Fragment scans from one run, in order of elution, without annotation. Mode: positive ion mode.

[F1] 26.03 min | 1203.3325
strong (>30%): 429.1046 430.1810 355.0787 340.9260 356.0994 503.1484 281.1026 357.1645 504.1439 431.0748

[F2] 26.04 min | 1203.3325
strong (>30%): 429.1063 355.2166 430.1057 281.1268 503.1149 340.9905
medium (5-30%): 504.1230 356.1258 1186.2334 1185.2644

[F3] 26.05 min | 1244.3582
strong (>30%): 1227.2753 1228.2665 1185.1422
medium (5-30%): 1209.1985 1222.6381 1200.5194 805.0206 1208.1572 937.3291 1070.0288

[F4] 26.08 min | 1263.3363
strong (>30%): 355.0740 429.0399 503.0114 281.1205 356.0366 430.0872 357.1149 341.0664 430.9967
medium (5-30%): 298.9980

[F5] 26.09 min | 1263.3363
strong (>30%): 355.0612 429.0375 503.1291 281.0449 430.0907 340.9986 356.1117 1245.0500
medium (5-30%): 504.1932 342.0795

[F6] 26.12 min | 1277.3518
strong (>30%): 221.0841 149.0446 225.0426 281.0505 299.0611 355.0695 359.0274 285.0090 341.0173 239.0943

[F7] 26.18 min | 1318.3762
strong (>30%): 1015.4590 1060.2581 1267.0304 1264.5432 1301.3998 989.3480 1308.6555
medium (5-30%): 1261.8232 1302.9735 1259.3545

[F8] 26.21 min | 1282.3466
strong (>30%): 431.0472 432.0810 357.0515 355.0571 356.0274 281.1134 429.1785 505.1797 359.0993 358.1035

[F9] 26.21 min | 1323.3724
strong (>30%): 1304.8798 1223.5629 1121.1495 1059.4611 1063.4746 355.9805 1255.4224 1259.7144 1305.8264 1288.3563

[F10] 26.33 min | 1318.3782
strong (>30%): 1131.1598 1301.4487 1261.3224 898.8645 1260.5924 1061.2125 1268.9805 887.6735 1203.8385 1281.1360

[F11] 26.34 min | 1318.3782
strong (>30%): 1300.3423 1301.5131 747.3499 1282.3003 910.2936 1305.6715 1287.0259 629.7458 566.5779 981.2575

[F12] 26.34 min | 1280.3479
strong (>30%): 429.1449 356.2112 357.0848 355.0483 430.1313 431.1075 341.1259 504.2565 281.1776 432.2634

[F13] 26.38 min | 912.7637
strong (>30%): 601.6099 895.8619
medium (5-30%): 895.0268
weak (<5%): 613.5487 877.9012

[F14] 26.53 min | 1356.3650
strong (>30%): 431.0592 357.0784 355.1006 430.0605 356.0831 432.1359 358.0829 429.0828 342.9774 505.3289

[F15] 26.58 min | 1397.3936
strong (>30%): 1339.0769 1379.2925 1380.1138 1361.2922 744.6556 1145.0531 1312.4883 489.0862 519.3330 1321.1714

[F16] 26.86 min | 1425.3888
strong (>30%): 429.0874 355.1522 341.0758 430.1877 503.1985
medium (5-30%): 325.0401 356.1301 415.1290 342.1101 504.0918

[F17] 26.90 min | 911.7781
strong (>30%): 291.2303 612.0370 660.4026 753.8084 155.0872 373.8520
medium (5-30%): 111.0844

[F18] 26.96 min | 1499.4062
strong (>30%): 429.1772 355.0308 341.0865
medium (5-30%): 355.9581 505.1903 1467.8400 431.2164 504.2148 1451.2147 357.1022

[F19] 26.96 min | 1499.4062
strong (>30%): 355.1812 430.1836 1499.3998 429.1134 325.0518
medium (5-30%): 1465.4313 1242.6211 503.1604 1022.0397 1484.4656

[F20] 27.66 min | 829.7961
strong (>30%): 570.5458 523.4710
medium (5-30%): 225.2207 272.2959 95.0850
weak (<5%): 109.1008 299.2575 123.1166

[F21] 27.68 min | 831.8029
strong (>30%): 572.5529 571.5505 524.4750 525.4779
medium (5-30%): 570.5469 523.4718 225.2213
weak (<5%): 226.2245 95.0851 272.2962

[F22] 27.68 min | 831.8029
strong (>30%): 572.6175 571.6825 524.5798 525.5493 570.6653
medium (5-30%): 523.5771 814.9250 575.5923
weak (<5%): 549.4984 603.6361

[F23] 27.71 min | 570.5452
strong (>30%): 272.3402 225.2495
medium (5-30%): 254.2956 299.2557 496.6071 135.0511 271.2410 121.1410 137.1174
weak (<5%): 207.2059

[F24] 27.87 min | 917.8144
strong (>30%): 647.5644 613.5419 635.5603
medium (5-30%): 625.5975 637.6863 633.4929 857.7701 661.6992 636.6828 649.5841

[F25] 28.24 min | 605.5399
strong (>30%): 605.5431 265.3332 266.2868
medium (5-30%): 530.5948 247.2976 248.3062 340.3241 322.3376 339.3399 321.3450

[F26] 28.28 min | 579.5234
strong (>30%): 265.2943 266.2837 239.2864 240.2714
medium (5-30%): 247.3127 248.2777 504.5325 322.3250 314.3320 321.3194

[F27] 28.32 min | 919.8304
strong (>30%): 902.0273 603.7774 901.1170 638.7422
medium (5-30%): 637.6869 649.4893 789.6891 875.8925 859.6875 200.2376

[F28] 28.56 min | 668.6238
strong (>30%): 370.4134 371.3844 369.4442 311.3276 650.7775 283.3294
medium (5-30%): 651.7041
weak (<5%): 660.3293 312.3588

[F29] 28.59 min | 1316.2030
strong (>30%): 1297.6932 1185.0697
medium (5-30%): 1260.5581 1299.1196 1184.0068 1258.2552 1025.7933 1285.9233 1021.4579 1270.2081

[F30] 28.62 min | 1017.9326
strong (>30%): 369.3604 649.6317
medium (5-30%): 647.6765 493.5123 565.5269
weak (<5%): 729.7170 737.7210 661.6580

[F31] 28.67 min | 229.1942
strong (>30%): 147.1100 173.1427 133.0776 201.2126 159.2033 187.1996 135.1100 121.1151 119.0988
medium (5-30%): 145.1420

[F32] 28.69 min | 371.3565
strong (>30%): 244.2612 260.3009 258.2809 288.2973 216.2272 274.3218 243.2780 161.2019 204.2383 162.1672

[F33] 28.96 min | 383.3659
strong (>30%): 243.2386 257.2259 247.2806 161.1512 203.1914 135.0992 301.3389 273.2546 189.1717 175.1765

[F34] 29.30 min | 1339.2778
strong (>30%): 1321.8794 1303.1178 1320.8517 1310.1097 1279.1990 1289.6263 1265.6011
medium (5-30%): 852.9058 1312.2953 1085.2274

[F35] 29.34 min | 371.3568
strong (>30%): 244.2274 260.2269 258.2510 243.2363 288.2731 274.2838 216.1951 147.1226 161.1597 230.2307

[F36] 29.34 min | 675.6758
strong (>30%): 306.2723 305.2849
medium (5-30%): 307.2741 675.6790
weak (<5%): 370.4537 369.3309

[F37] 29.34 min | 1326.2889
strong (>30%): 675.2461 1150.4265 789.7163 673.6446 1296.3062 1110.8561 1253.5906 1286.3610 1292.2167 1279.9370

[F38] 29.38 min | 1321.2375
strong (>30%): 1303.1725 1285.3096 1274.2094 1267.1451 1259.2145 1067.9590 1304.1567 1261.3351 1283.2103 888.5850

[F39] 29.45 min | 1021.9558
strong (>30%): 370.3865 369.4092 652.7284 739.8392 738.8317 653.7339 733.8495 651.7074
medium (5-30%): 371.3922 691.7508

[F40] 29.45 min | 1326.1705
strong (>30%): 674.9479 1268.2288 1266.5389 1252.3690 1263.7166 1296.2983 1085.4667 842.7953 1304.6492 1272.0909

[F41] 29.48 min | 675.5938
strong (>30%): 305.2447 675.5952 306.2479
medium (5-30%): 370.3541 369.3511 307.2510 161.1323
weak (<5%): 147.1169 371.3578 149.1319

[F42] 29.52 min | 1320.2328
strong (>30%): 1302.3486 1285.1204 1260.3630 1262.8910 1235.4062 1040.3301
medium (5-30%): 1162.2758 1289.6057 1163.4830 1301.3812

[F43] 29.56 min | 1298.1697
strong (>30%): 1298.1606
medium (5-30%): 1238.2653 1279.3199 1280.3729
weak (<5%): 673.7369 963.9379 1235.5422 1078.1866 1013.9084 1282.3615

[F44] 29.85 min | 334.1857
strong (>30%): 215.1275 104.9921
medium (5-30%): 316.1902 115.0739 241.2708 316.2291 97.0642 99.0437 289.8749 199.8806

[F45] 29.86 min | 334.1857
strong (>30%): 316.2275 317.1478 215.1698
medium (5-30%): 274.2482 298.3484 299.2096 276.0857 171.2201 249.0628 290.2710

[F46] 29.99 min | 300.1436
strong (>30%): 282.1807 283.1422
medium (5-30%): 240.2280 199.1028 200.0737 254.2599 225.2441 265.2184 212.2204 169.1660

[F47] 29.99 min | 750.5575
strong (>30%): 283.2626 732.7565 626.5814 689.5338 750.5594 690.5488
medium (5-30%): 117.9490 111.0305 109.1007 458.4014

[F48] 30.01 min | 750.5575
strong (>30%): 732.7333 690.5849
medium (5-30%): 731.8494 733.6138 665.3698 689.7284 620.2146 692.4987 626.6964 714.4866

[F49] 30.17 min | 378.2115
strong (>30%): 360.2644 359.2552 99.0436 360.1831 319.2049 97.0643 318.1681 342.2814 121.9304 318.1977

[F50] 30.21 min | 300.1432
strong (>30%): 283.1490 282.2067 240.2368
medium (5-30%): 198.9854 200.0809 226.1840 264.2240 265.1078 212.1850 254.3173

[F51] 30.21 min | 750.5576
strong (>30%): 732.7620 283.2643 689.5320 255.2321 626.5703 269.2472 365.0013 104.1296 638.2531 379.2549

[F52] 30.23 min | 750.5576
strong (>30%): 732.7490 690.6205 692.3779 689.7090 732.0144 665.3235
medium (5-30%): 733.6404 676.7437 620.6256 714.5473

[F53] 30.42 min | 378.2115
strong (>30%): 360.2845 97.0643 360.1122 99.0442 360.1716 263.2359 331.8086 139.0730 232.9335 104.1164

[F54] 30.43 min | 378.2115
strong (>30%): 360.3005 361.2648 318.2075
medium (5-30%): 359.2987 319.2688 99.0501 342.2226 293.1199 195.2226 157.1742

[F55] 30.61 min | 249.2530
strong (>30%): 132.1228 118.1183
medium (5-30%): 231.1315

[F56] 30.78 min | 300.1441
strong (>30%): 283.1861 282.1891
medium (5-30%): 200.1651 199.1452 240.2182 254.3210 259.1474 241.2095 281.3053 272.2244

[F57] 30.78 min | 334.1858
strong (>30%): 215.1274 104.9920
medium (5-30%): 316.1879 316.2249 241.2718 115.0746 274.1776 247.2035 99.0433 139.8685

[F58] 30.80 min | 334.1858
strong (>30%): 316.2234 317.1533 215.1382 274.1810
medium (5-30%): 276.0714 101.0762 204.1671 171.1705 113.1428 115.1363

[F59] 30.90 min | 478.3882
strong (>30%): 478.3831 460.3861 461.2728 418.3292
medium (5-30%): 419.2826 459.4212 443.3253 420.3226 433.5279 435.3448

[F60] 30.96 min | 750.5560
strong (>30%): 283.2622 732.7642 689.5286 687.1215 133.0860 289.7131 352.2425
medium (5-30%): 544.6057 675.3676 102.8918

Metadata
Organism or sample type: Homo sapiens
Acquired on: LTQ Velos ETD
Clinical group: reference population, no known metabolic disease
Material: blood plasma
Method: LC-MS/MS lipidomics positive mode
Data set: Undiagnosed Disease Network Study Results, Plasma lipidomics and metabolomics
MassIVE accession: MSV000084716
